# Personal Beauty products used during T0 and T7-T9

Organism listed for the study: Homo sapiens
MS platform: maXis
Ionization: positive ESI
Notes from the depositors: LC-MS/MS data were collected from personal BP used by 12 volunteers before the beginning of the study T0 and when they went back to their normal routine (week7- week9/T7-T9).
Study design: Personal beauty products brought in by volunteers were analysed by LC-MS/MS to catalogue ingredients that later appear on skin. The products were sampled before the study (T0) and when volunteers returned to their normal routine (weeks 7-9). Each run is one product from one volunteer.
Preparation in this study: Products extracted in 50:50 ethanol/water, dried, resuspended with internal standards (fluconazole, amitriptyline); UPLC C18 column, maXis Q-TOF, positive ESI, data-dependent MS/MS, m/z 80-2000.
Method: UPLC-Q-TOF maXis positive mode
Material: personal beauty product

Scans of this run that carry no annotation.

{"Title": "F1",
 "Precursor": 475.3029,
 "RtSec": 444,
 "msms": [[249.1444,1000],[475.3078,310],[237.2200,157],[217.1580,108],[250.1526,87],[126.0413,83],[472.7025,73],[256.1415,69],[346.2289,68],[107.0833,67],[300.3368,66],[155.0977,62],[169.0422,62],[251.1683,60]]}

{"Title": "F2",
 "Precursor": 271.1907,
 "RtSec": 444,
 "msms": [[271.1917,1000],[255.1743,660],[238.1703,247],[250.1476,215],[237.2110,197],[226.1370,190],[240.1509,190],[229.1965,186],[179.1399,183],[237.1834,183],[245.1546,176],[232.1585,172],[121.1002,165],[231.1751,165]]}

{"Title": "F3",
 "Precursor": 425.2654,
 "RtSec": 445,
 "msms": [[425.2679,1000],[395.0861,98],[313.1727,85],[408.3341,70],[400.9838,69],[284.1712,66],[260.9825,60],[266.1882,60],[253.0393,58],[153.1258,57],[396.1062,56],[133.0621,55],[161.0607,55],[208.0360,55]]}

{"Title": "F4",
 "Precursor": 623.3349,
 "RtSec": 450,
 "msms": [[333.1479,1000],[313.1767,582],[334.1508,313],[431.0989,174],[271.0500,160],[283.0900,149],[314.1881,139],[351.1588,132],[290.9406,128],[215.0973,124],[268.9516,120],[349.9940,120],[432.1031,120],[455.2622,120]]}

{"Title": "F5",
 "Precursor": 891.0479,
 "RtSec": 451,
 "msms": [[313.1776,1000],[603.3629,203],[331.1892,189],[314.1794,161]]}

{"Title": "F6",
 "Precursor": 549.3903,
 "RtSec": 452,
 "msms": [[313.1766,1000],[259.2057,921],[190.1373,510],[162.1025,316],[331.1868,312],[314.1881,292],[187.0889,285],[486.0826,261],[546.4127,257],[268.0946,253],[229.8501,241],[260.2028,241],[297.1378,241],[161.0714,237]]}

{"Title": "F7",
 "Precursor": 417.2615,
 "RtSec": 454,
 "msms": [[147.1185,1000],[281.1366,465],[201.0883,388],[385.2835,347],[330.2229,331],[175.0815,286],[96.0986,278],[167.0912,261],[213.1597,257],[384.4579,257],[195.1189,241],[393.8700,241],[367.2609,233],[164.1057,229]]}

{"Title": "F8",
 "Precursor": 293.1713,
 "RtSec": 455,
 "msms": [[157.0502,1000],[293.1736,712],[203.0923,575],[277.1304,332],[231.0897,316],[157.0123,268],[179.0696,268],[105.0215,230],[116.0370,227],[204.8167,227],[193.0801,192],[161.0586,188],[276.0658,185],[220.0850,172]]}

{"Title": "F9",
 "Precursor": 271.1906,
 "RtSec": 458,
 "msms": [[271.1901,1000],[255.1728,258],[111.0822,224],[101.0584,214],[85.1073,207],[229.2171,201],[133.0982,197],[189.1257,191],[144.0777,187],[147.1098,177],[163.1572,177],[185.1362,174],[130.0624,171],[172.9808,171]]}

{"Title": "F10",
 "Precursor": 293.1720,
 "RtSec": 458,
 "msms": [[293.1715,1000],[157.0511,663],[115.0367,358],[203.0926,280],[277.1317,218],[85.1055,216],[209.8608,210],[179.0734,189],[135.1179,181],[260.1662,181],[231.0875,175],[133.0484,172],[219.1425,167],[252.1262,154]]}

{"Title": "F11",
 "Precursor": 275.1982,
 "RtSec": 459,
 "msms": [[275.1983,1000],[157.0493,940],[255.1752,368],[185.0443,290],[176.1142,286],[133.0530,278],[204.1461,256],[161.0967,233],[203.0993,211],[235.2220,211],[256.0461,211],[226.1310,192],[257.0906,184],[119.0807,177]]}

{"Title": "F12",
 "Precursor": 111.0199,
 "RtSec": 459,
 "msms": [[91.0281,1000],[87.0031,970],[89.0061,955],[96.0089,911],[100.0139,896],[106.0162,866],[99.0124,776],[97.0089,702],[90.0067,522],[85.0413,224]]}

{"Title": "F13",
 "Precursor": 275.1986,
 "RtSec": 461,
 "msms": [[275.1982,1000],[157.0487,118],[262.1548,47],[234.9597,43],[217.1634,42],[129.0205,41],[146.8904,34],[184.9793,34],[243.0394,32],[195.0216,31],[248.1644,31],[105.0155,29],[107.0647,29],[185.0442,29]]}

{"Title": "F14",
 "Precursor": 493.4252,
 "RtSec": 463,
 "msms": [[241.2188,1000],[249.1459,767],[253.2182,733],[445.2563,633],[171.1373,583],[385.1250,575],[205.1929,567],[243.1326,550],[133.0852,508],[265.1603,508],[254.2331,492],[257.1960,492],[189.1395,483],[209.0898,483]]}

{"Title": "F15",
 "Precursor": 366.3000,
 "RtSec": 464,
 "msms": [[229.1944,1000],[230.1935,451],[159.1163,293],[201.1663,176],[366.3014,120],[213.1541,106],[214.1973,104],[345.0945,100],[229.1546,92],[299.1049,85],[205.8569,82],[318.2536,82],[229.2248,80],[233.0380,80]]}

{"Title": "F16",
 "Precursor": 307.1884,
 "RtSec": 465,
 "msms": [[307.1899,1000],[249.1423,174],[179.0656,158],[249.1929,144],[191.0967,142],[242.8692,142],[277.1243,103],[257.0876,101],[301.1404,101],[304.7320,101],[305.1729,94],[235.7377,87],[108.0566,85],[161.0589,85]]}

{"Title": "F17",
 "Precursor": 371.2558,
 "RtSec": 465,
 "msms": [[371.2551,1000],[176.9833,256],[271.0444,231],[369.3054,227],[235.1333,223],[308.0203,190],[369.3526,183],[266.1292,179],[285.0703,179],[302.2142,157],[164.9831,154],[369.4290,150],[351.0958,135],[271.1929,132]]}

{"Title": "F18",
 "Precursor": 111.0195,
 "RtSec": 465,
 "msms": [[99.5129,1000],[98.5121,887],[109.5165,539],[102.0341,367],[108.5182,309],[105.3623,289],[93.5202,181],[108.5402,176],[108.6609,93]]}

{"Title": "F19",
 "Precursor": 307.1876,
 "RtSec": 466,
 "msms": [[307.1881,1000],[249.1485,283],[187.1704,108],[305.2072,99],[115.0778,89],[85.1036,88],[254.9623,86],[305.1794,84],[266.1710,83],[250.1476,73],[297.1171,73],[179.0680,70],[255.0576,70],[291.2082,64]]}

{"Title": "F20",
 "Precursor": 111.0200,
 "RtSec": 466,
 "msms": [[97.0106,1000],[100.0099,981],[96.8640,667],[99.9483,648],[108.9095,241]]}

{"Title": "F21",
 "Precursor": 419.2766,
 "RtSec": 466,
 "msms": [[419.2763,1000],[90.9768,600],[335.2130,533],[269.1469,508],[281.9536,508],[193.0085,483],[257.1573,433],[335.2385,383],[171.1370,358],[274.0581,358],[172.1398,342],[299.1114,333],[346.0734,325],[171.0616,317]]}

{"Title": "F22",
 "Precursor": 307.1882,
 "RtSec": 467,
 "msms": [[307.1878,1000],[249.1490,362],[175.0773,200],[82.9460,156],[179.0707,119],[285.1808,115],[92.9136,108],[193.0831,104],[254.1345,95],[292.2439,95],[195.0896,93],[203.1389,91],[289.1391,89],[153.0815,85]]}

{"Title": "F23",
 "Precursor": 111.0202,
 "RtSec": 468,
 "msms": [[98.0100,1000],[111.0193,542],[109.0191,532],[109.0056,404],[100.9545,385],[99.9523,349]]}

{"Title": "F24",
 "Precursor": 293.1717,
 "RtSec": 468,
 "msms": [[157.0497,1000],[293.1703,737],[203.0924,625],[277.1310,371],[179.0712,186],[158.0529,177],[158.9640,177],[204.0982,157],[219.1718,157],[291.1472,149],[213.0754,146],[197.1317,143],[254.1409,140],[243.2129,137]]}

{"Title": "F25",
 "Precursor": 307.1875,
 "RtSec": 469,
 "msms": [[307.1893,1000],[265.1892,152],[176.0824,112],[249.1416,103],[167.0372,98],[202.8670,96],[250.1418,96],[175.0867,94],[193.1549,87],[233.1683,85],[137.0054,80],[295.1398,78],[190.9921,74],[189.1257,70]]}

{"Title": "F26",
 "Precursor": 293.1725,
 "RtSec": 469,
 "msms": [[157.0514,1000],[203.0906,782],[293.1726,667],[179.0680,290],[157.0124,270],[161.0663,266],[214.0807,238],[247.1382,234],[185.0388,230],[158.0578,222],[245.9396,214],[111.0235,210],[221.0270,202],[236.2077,202]]}

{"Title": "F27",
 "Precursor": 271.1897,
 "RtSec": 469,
 "msms": [[271.1901,1000],[201.1631,297],[177.1630,251],[189.1667,223],[120.0305,189],[93.0680,177],[109.1005,174],[255.1743,171],[121.1001,166],[217.8553,166],[173.1298,154],[231.8769,151],[148.0468,143],[163.1444,140]]}

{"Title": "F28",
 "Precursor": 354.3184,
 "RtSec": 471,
 "msms": [[331.3092,1000],[124.0804,732],[127.0925,652],[288.9802,607],[121.1045,589],[333.1088,589],[245.1171,581],[352.3928,554],[176.9857,473],[231.2082,455],[354.3168,438],[83.0836,420],[99.0618,402],[121.0651,402]]}

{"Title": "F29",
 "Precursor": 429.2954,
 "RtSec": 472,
 "msms": [[427.2970,1000],[275.1584,431],[173.9363,399],[427.3448,357],[215.9931,351],[180.1150,324],[179.1023,314],[158.0854,308],[221.0033,303],[205.0559,293],[125.0367,282],[177.0877,255],[192.1091,255],[369.0771,250]]}

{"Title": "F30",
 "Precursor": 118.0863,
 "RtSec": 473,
 "msms": [[118.0849,1000],[76.9007,244],[112.9633,149]]}

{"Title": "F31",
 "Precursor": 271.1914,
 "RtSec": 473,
 "msms": [[271.1938,1000],[255.1689,509],[184.9930,455],[215.1788,419],[81.0701,407],[200.1523,371],[227.1486,353],[240.1456,329],[97.0598,263],[165.1260,263],[269.2260,263],[235.2068,258],[225.1306,251],[225.2530,240]]}

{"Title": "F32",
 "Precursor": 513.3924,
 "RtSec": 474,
 "msms": [[217.1588,1000],[287.2401,326],[175.1447,283],[218.1615,267],[189.1260,254],[269.2222,179],[203.9360,177],[415.2650,174],[365.1883,171],[219.1671,166],[270.2213,160],[311.1613,160],[125.0991,158],[221.1395,158]]}

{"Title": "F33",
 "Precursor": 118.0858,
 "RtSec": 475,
 "msms": [[118.0852,1000],[117.0674,354]]}

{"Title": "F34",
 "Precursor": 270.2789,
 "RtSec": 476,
 "msms": [[115.9643,1000],[111.0780,899],[200.0650,899],[95.0878,881],[125.0590,881],[181.1678,864],[253.1183,813],[123.0771,780],[125.0946,763],[200.2422,695],[185.1335,559],[243.0085,542],[209.1558,339],[260.1918,254]]}

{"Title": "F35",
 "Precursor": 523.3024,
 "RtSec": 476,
 "msms": [[240.2350,1000],[295.1681,938],[299.1031,938],[193.0848,794],[523.3031,794],[89.0586,643],[297.1706,562],[167.1400,554],[301.1159,554],[299.1252,536],[413.1771,536],[271.1992,527],[440.0236,527],[283.1801,518]]}

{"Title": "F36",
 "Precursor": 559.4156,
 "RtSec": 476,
 "msms": [[559.4152,1000],[413.2337,95],[316.1502,89],[181.8267,83],[96.0907,79],[539.4320,78],[136.9101,76],[273.1868,75],[375.0940,74],[477.3474,74],[186.8986,71],[190.9262,71],[310.1310,71],[501.2961,70]]}

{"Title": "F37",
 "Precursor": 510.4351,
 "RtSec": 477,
 "msms": [[493.4109,1000],[510.4372,313],[151.0210,267],[283.1701,247],[301.1539,217],[494.4094,212],[322.1976,203],[474.2902,203],[89.0624,198],[281.2498,181],[177.1102,173],[85.1073,170],[199.0708,170],[241.2205,168]]}

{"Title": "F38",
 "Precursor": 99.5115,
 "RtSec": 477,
 "msms": [[99.5115,1000],[99.5274,513]]}

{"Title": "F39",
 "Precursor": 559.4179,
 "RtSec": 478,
 "msms": [[559.4166,1000],[293.1754,375],[289.1561,341],[249.1470,328],[89.0605,280],[430.8144,280],[295.0852,276],[556.6278,271],[133.0828,263],[221.0596,263],[164.9089,250],[119.0828,237],[116.0799,233],[129.9888,224]]}

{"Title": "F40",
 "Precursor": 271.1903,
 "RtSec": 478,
 "msms": [[271.1910,1000],[154.1386,365],[108.0296,327],[227.1815,308],[104.9931,303],[113.1366,303],[97.1029,293],[204.8568,284],[243.1696,284],[248.0298,279],[117.9703,274],[128.9573,255],[153.0963,255],[211.1443,255]]}

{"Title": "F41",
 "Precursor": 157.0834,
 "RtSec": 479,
 "msms": [[157.0828,1000],[90.9807,266],[115.9601,215],[97.1009,59]]}

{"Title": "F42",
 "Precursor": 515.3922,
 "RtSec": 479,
 "msms": [[515.3933,1000],[189.1262,902],[217.1588,522],[157.1172,424],[267.1406,351],[220.1561,346],[161.1270,322],[247.0134,322],[190.1634,317],[293.1767,317],[385.1404,317],[373.2790,312],[297.1177,293],[182.8253,288]]}

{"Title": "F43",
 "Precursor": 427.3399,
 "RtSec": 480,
 "msms": [[427.3413,1000],[425.2885,152],[244.8839,108],[267.1580,108],[235.0573,105],[260.1143,100],[181.9420,97],[214.0837,95],[381.2292,93],[233.8975,92],[206.1735,90],[381.2797,83],[403.3320,83],[197.1122,82]]}

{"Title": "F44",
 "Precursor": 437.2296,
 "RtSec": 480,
 "msms": [[201.0889,1000],[202.0944,209],[158.0355,167],[223.2107,154],[259.1667,139],[243.1727,128],[220.1060,126],[374.1936,124],[183.1360,122],[291.0829,105],[435.3612,103],[299.1115,98],[96.9227,96],[105.0665,94]]}

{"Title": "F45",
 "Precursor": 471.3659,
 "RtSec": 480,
 "msms": [[471.3665,1000],[249.1435,451],[469.2664,247],[121.1046,229],[351.2147,229],[249.7328,225],[230.2029,193],[268.0979,182],[469.2123,178],[451.8452,175],[210.0883,160],[366.9226,160],[469.3897,156],[380.0579,153]]}

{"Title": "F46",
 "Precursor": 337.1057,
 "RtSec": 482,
 "msms": [[335.2553,1000],[337.1066,430],[168.0422,300],[293.1725,262],[205.1983,249],[316.1354,240],[295.1770,236],[101.0704,219],[231.1418,211],[270.0120,211],[308.8998,203],[298.1392,190],[125.9744,186],[279.2595,181]]}

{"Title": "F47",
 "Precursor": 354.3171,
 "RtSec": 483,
 "msms": [[354.3177,1000],[331.2989,892],[313.3178,628],[113.0794,612],[294.8767,604],[114.0773,589],[332.2965,473],[195.2020,457],[299.1113,411],[235.1028,403],[299.1904,403],[330.3316,395],[333.2938,395],[199.1492,380]]}

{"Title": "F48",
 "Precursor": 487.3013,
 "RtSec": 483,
 "msms": [[123.0417,1000],[400.2245,785],[227.1632,687],[180.0749,626],[109.0257,564],[208.1079,558],[228.1699,546],[253.1434,472],[201.0878,448],[392.7735,436],[139.0758,423],[443.0560,423],[453.2193,393],[202.0876,380]]}

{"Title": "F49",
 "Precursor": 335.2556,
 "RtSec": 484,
 "msms": [[335.2596,1000],[295.0338,413],[90.9654,381],[162.9742,335],[295.1644,335],[151.0993,323],[274.1863,297],[318.1006,290],[227.1992,258],[253.9094,258],[257.2465,258],[328.0196,252],[293.1689,239],[333.1668,213]]}

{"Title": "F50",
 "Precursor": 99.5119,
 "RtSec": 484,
 "msms": [[78.9963,1000],[99.5115,971]]}

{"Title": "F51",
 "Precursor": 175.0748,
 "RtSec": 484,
 "msms": [[145.0670,1000],[175.0755,702],[146.0698,410],[151.9373,317],[160.0033,292],[172.9649,168],[135.0438,155],[133.9464,81]]}

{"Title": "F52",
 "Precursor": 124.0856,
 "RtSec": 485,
 "msms": [[124.0867,1000],[90.0142,257],[91.0223,220],[98.8838,167]]}

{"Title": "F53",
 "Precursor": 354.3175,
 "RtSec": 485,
 "msms": [[354.3162,1000],[131.1017,535],[296.1241,458],[230.1393,451],[129.0791,444],[142.9939,444],[331.3020,444],[131.0869,437],[147.0855,423],[175.1339,416],[314.3004,416],[150.1026,401],[336.8017,401],[208.1333,387]]}

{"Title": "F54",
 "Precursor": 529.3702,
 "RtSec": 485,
 "msms": [[529.3725,1000],[273.1848,325],[249.1409,275],[89.0604,242],[215.1407,233],[177.0941,229],[293.1791,225],[229.2023,221],[271.1871,221],[161.1344,204],[355.2084,204],[289.1288,200],[527.3106,200],[299.1092,196]]}

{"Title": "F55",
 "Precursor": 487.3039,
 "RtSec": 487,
 "msms": [[487.3044,1000],[485.3457,327],[123.0387,266],[251.1239,211],[152.0447,194],[166.0607,177],[253.1429,156],[179.0695,130],[252.1312,130],[153.0535,127],[249.1472,114],[222.1265,111],[221.1115,91],[189.1215,88]]}

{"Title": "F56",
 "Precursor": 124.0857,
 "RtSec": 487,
 "msms": [[124.0862,1000],[92.5212,259],[102.3636,165],[122.5175,158],[83.6191,23]]}

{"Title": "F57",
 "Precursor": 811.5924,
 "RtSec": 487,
 "msms": [[811.5941,1000],[734.7068,351],[177.1131,303],[274.2556,285],[265.1309,268],[284.9022,250],[427.3428,246],[206.0051,232],[469.4879,232],[675.5060,232],[700.5718,232],[505.2686,228],[299.0908,224],[751.8280,224]]}

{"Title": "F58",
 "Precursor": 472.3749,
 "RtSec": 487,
 "msms": [[249.1454,1000],[429.3156,381],[180.8014,377],[130.0578,318],[157.0797,271],[268.1727,259],[472.3682,242],[381.8155,237],[248.1018,216],[254.2138,212],[399.0116,208],[409.7935,203],[221.9590,199],[428.3379,199]]}

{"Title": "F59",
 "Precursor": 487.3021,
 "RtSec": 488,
 "msms": [[487.3033,1000],[253.1407,501],[485.3396,453],[152.0410,307],[243.1354,288],[222.1227,259],[249.1437,240],[268.1792,237],[153.0508,235],[431.2931,221],[209.1562,219],[206.9077,187],[431.0041,187],[155.0977,181]]}

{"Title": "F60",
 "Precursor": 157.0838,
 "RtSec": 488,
 "msms": [[157.0829,1000],[117.9595,396],[90.9872,384],[148.0516,264]]}

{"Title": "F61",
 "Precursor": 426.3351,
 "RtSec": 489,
 "msms": [[284.1988,1000],[409.3188,494],[182.0968,482],[426.3350,383],[130.0625,332],[183.1056,277],[222.8662,257],[181.1223,253],[243.8396,233],[156.1020,221],[266.1928,217],[185.1821,213],[285.2054,213],[210.1315,206]]}

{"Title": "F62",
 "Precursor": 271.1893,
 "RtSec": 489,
 "msms": [[271.1927,1000],[255.1728,391],[236.0977,343],[139.1148,296],[137.1358,283],[253.1404,215],[163.1469,210],[230.1364,206],[117.9552,202],[171.9990,193],[227.1814,185],[95.0936,180],[135.0786,159],[215.8120,124]]}

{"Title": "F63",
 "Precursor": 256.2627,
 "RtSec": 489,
 "msms": [[256.2634,1000],[238.2571,96],[198.1378,92],[242.1723,78],[219.2160,75],[227.1445,67],[201.0898,65],[143.0891,61],[210.0681,57],[111.1157,56],[220.2563,55],[251.9108,55],[239.1776,53],[97.1009,50]]}

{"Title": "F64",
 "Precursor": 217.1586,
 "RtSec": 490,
 "msms": [[147.0786,1000],[129.0664,411],[91.0679,363],[135.9326,316],[133.0966,304],[118.0718,292],[95.0994,286],[176.9515,250],[128.0581,238],[172.0616,202],[151.9399,179],[148.0855,173],[157.0972,113]]}

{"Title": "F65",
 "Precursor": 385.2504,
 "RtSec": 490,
 "msms": [[385.2513,1000],[109.1002,391],[298.1050,196],[327.2426,196],[157.0839,192],[158.9665,192],[351.2110,192],[233.0318,188],[330.3499,188],[257.1512,181],[252.8401,170],[199.0288,167],[241.2854,156],[297.1584,152]]}

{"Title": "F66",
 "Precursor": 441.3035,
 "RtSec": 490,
 "msms": [[177.0884,1000],[151.1201,808],[105.0685,782],[225.1306,731],[309.2564,731],[336.8422,718],[394.3080,705],[372.1275,680],[333.1707,654],[263.2052,628],[371.8208,615],[243.1418,602],[326.8148,602],[346.7729,590]]}

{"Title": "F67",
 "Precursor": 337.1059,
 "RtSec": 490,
 "msms": [[337.1040,1000],[269.1536,312],[275.1289,281],[245.1889,269],[279.2463,261],[296.1791,257],[283.2236,245],[285.7116,229],[299.1047,225],[319.3111,217],[295.1912,202],[297.9506,190],[300.0681,190],[295.2458,182]]}

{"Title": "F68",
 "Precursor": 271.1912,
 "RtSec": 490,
 "msms": [[271.1904,1000],[245.1513,156],[109.1006,146],[202.1372,141],[195.0717,135],[250.8210,135],[257.1830,135],[125.0924,133],[229.2065,133],[131.0859,120],[267.2653,115],[163.0150,107],[125.9633,102],[255.1848,87]]}

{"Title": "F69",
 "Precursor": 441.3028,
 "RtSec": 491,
 "msms": [[180.0858,1000],[394.3279,1000],[157.0848,929],[376.3003,929],[195.0995,900],[340.8641,815],[169.9637,743],[271.1469,743],[240.1165,729],[123.1125,715],[177.0853,715],[256.1735,700],[129.0703,629],[201.0844,615]]}

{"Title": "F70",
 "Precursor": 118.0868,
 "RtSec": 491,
 "msms": [[118.0851,1000],[112.4968,349],[110.6656,302]]}

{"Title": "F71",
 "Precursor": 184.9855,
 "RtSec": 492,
 "msms": [[114.9555,1000],[143.9591,796],[148.0662,620],[117.9826,584],[145.9643,584],[161.9686,575],[115.9617,513],[184.9822,469],[116.9513,239],[130.0320,239],[116.9040,203],[125.0413,168]]}

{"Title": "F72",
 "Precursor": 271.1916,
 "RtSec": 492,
 "msms": [[271.1923,1000],[255.1717,610],[163.1495,330],[254.1536,240],[151.0956,236],[201.9732,191],[130.0636,172],[175.1156,146],[149.1275,94]]}

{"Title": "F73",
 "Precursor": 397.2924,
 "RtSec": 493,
 "msms": [[397.2941,1000],[202.8811,251],[332.2278,215],[249.1487,190],[149.0839,181],[132.9658,178],[147.1193,175],[158.9940,172],[355.8030,160],[392.0255,153],[331.8293,150],[395.3073,141],[395.3903,141],[149.1324,138]]}

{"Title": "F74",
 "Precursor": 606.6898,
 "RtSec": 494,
 "msms": [[606.6912,1000],[334.9616,171],[220.8554,142],[250.1410,140],[320.8614,133],[177.9363,131],[604.4252,126],[298.3586,124],[354.4039,119],[561.0588,119],[504.6873,117],[133.0826,115],[90.9786,110],[324.8621,110]]}

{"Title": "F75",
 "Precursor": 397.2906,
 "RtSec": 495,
 "msms": [[397.2911,1000],[379.1781,470],[284.8381,439],[220.1380,417],[182.1080,409],[244.8400,409],[273.1831,402],[203.1897,364],[395.2317,356],[263.8955,348],[337.1007,348],[349.1903,348],[356.2806,341],[222.8274,333]]}

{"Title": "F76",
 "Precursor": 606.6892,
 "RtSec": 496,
 "msms": [[606.6887,1000],[333.1486,201],[299.3451,198],[223.8941,188],[243.9016,185],[300.3537,185],[605.0953,179],[298.3500,167],[277.0842,161],[584.8699,157],[591.3458,148],[401.1108,145],[355.4107,142],[133.0827,139]]}

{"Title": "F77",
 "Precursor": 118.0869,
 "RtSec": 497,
 "msms": [[118.0857,1000],[114.9573,248],[91.0546,195]]}

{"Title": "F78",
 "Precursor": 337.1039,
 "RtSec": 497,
 "msms": [[337.1002,1000],[299.1155,688],[80.9448,617],[295.1682,467],[110.1100,431],[170.1036,371],[307.2490,341],[222.0835,329],[139.1101,305],[301.1918,305],[313.2617,293],[296.1745,275],[316.1466,275],[265.2151,270]]}

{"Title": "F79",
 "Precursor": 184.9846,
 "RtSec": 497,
 "msms": [[161.9683,1000],[143.9595,504],[125.0679,479],[99.9662,405],[114.9582,372],[178.9856,372],[169.9532,364],[116.9716,355]]}

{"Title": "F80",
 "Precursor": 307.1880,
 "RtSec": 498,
 "msms": [[307.1878,1000],[250.1509,177],[238.0815,160],[180.9753,127],[158.9666,123],[200.8504,123],[216.8648,120],[268.2771,118],[230.8580,104],[267.0736,104],[305.1971,104],[237.1744,94],[251.1298,94],[107.9656,90]]}

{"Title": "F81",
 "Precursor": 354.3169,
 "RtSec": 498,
 "msms": [[331.2993,1000],[354.3184,741],[312.8082,671],[328.1532,524],[131.0858,490],[332.3128,476],[149.0985,469],[349.2802,455],[99.0599,406],[111.0613,371],[349.3150,371],[147.0857,336],[194.1842,322],[216.9234,322]]}

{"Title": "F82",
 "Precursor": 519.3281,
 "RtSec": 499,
 "msms": [[293.1741,1000],[189.1266,687],[516.7826,687],[75.0707,500],[298.1806,500],[466.5593,485],[211.0664,463],[190.1293,448],[195.0634,418],[323.2237,411],[281.2266,403],[259.2097,388],[519.3301,388],[386.2336,381]]}

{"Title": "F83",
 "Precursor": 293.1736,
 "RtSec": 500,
 "msms": [[157.0492,1000],[226.9539,581],[293.1743,388],[203.0903,371],[203.1334,335],[186.0491,326],[213.0902,295],[202.9323,290],[221.1070,241],[262.9023,223],[168.0409,219],[219.0308,214],[275.9640,214],[161.0589,210]]}

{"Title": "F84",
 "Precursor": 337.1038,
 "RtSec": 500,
 "msms": [[337.1042,1000],[128.1032,418],[335.1847,411],[169.1224,405],[109.1006,380],[163.9123,374],[283.0565,374],[121.0981,348],[300.8609,348],[185.9786,342],[205.1245,329],[119.9740,316],[137.1359,304],[168.0383,304]]}

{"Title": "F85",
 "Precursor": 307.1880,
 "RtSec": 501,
 "msms": [[307.1890,1000],[249.1424,307],[137.0265,128],[220.0676,113],[218.8778,112],[200.8617,106],[259.8553,102],[265.1472,100],[157.0847,86],[276.8794,82],[289.2543,80],[250.1446,76],[236.8744,67],[258.8628,67]]}

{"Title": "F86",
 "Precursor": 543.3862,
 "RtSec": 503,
 "msms": [[543.3926,1000],[323.1520,268],[236.0947,254],[228.9227,239],[250.1476,225],[226.9477,181],[90.9768,177],[466.4903,174],[161.0638,170],[497.3634,167],[349.0867,156],[502.9966,156],[540.8503,156],[239.0885,145]]}

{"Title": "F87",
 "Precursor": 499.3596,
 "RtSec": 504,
 "msms": [[499.3635,1000],[226.9478,247],[232.7981,131],[384.7151,129],[135.0024,118],[273.1211,116],[204.1461,114],[143.9751,105],[476.4054,103],[335.1367,98],[497.2748,98],[241.2112,96],[184.8901,92],[375.7604,92]]}

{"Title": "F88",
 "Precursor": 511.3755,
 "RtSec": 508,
 "msms": [[511.3779,1000],[307.1851,535],[426.7064,312],[383.1065,238],[249.1364,227],[285.8226,219],[281.8437,215],[308.1946,215],[489.7980,211],[235.1458,207],[225.1575,199],[509.4603,195],[265.1732,191],[284.8084,191]]}

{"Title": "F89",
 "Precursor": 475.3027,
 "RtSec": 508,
 "msms": [[249.1466,1000],[437.8246,273],[300.1234,215],[304.2289,212],[235.1245,202],[473.3195,202],[137.1359,195],[250.1550,189],[257.1512,185],[259.1604,182],[435.2909,172],[133.9696,168],[472.7893,162],[224.9040,155]]}

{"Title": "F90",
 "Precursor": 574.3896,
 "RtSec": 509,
 "msms": [[299.1131,1000],[540.4994,365],[491.7843,344],[306.1181,339],[293.1386,323],[539.5107,323],[284.2585,312],[235.1549,307],[175.1289,302],[301.1164,302],[528.9882,302],[99.0777,296],[158.1255,286],[215.1701,286]]}

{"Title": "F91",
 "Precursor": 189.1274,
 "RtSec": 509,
 "msms": [[189.1293,1000],[161.1399,273],[105.0665,184],[143.0876,156],[145.1033,145],[118.9462,120],[156.0946,117],[129.0521,99],[131.0791,92],[123.0772,87]]}
